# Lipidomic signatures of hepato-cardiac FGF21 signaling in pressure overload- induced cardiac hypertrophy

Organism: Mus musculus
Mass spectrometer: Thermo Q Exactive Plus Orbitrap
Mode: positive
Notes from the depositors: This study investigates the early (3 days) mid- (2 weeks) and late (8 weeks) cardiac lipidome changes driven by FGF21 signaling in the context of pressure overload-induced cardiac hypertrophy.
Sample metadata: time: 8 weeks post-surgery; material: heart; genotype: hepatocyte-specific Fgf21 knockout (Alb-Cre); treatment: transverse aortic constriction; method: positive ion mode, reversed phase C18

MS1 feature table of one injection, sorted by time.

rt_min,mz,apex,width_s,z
13.09,529.4147,5.5e5,7,-
13.12,285.3344,8.7e5,28,-
13.12,788.6185,7.1e5,22,-
13.12,277.1547,6.6e5,261,-
13.12,482.4053,5.6e5,9,-
13.12,284.1968,4.1e5,15,-
13.15,244.2020,6.9e5,309,-
13.19,340.3938,1.1e6,59,-
13.19,664.6247,7.0e5,9,-
13.19,760.6935,5.3e5,8,-
13.22,834.6014,6.7e5,19,-
13.22,269.1971,6.6e5,312,-
13.22,304.2019,6.5e5,92,-
13.25,162.1126,8.8e5,37,-
13.28,396.3321,7.0e5,42,-
13.28,666.6408,5.9e5,13,-
13.28,187.1232,5.8e5,62,-
13.28,224.1869,5.4e5,17,-
13.34,245.1942,6.5e5,63,-
13.34,307.2128,5.8e5,69,-
13.34,321.2536,5.5e5,35,-
13.37,162.1121,9.3e5,11,-
13.37,801.7282,7.5e5,24,-
13.37,193.1612,5.9e5,18,-
13.37,178.0865,5.4e5,102,-
13.37,238.1994,5.3e5,7,-
13.37,160.0970,5.2e5,22,-
13.37,252.1788,5.1e5,71,-
13.40,152.1436,6.2e5,337,-
13.40,155.1545,5.6e5,27,-
13.40,202.1188,5.5e5,7,-
13.43,338.3417,7.0e5,24,-
13.46,842.6642,1.2e6,15,-
13.46,162.1124,1.0e6,16,-
13.46,293.1859,6.3e5,208,-
13.46,242.2056,5.4e5,9,-
13.49,255.1815,5.7e5,15,-
13.52,1098.9767,5.6e5,28,-
13.55,685.6251,1.0e6,35,-
13.55,642.6303,9.9e5,33,-
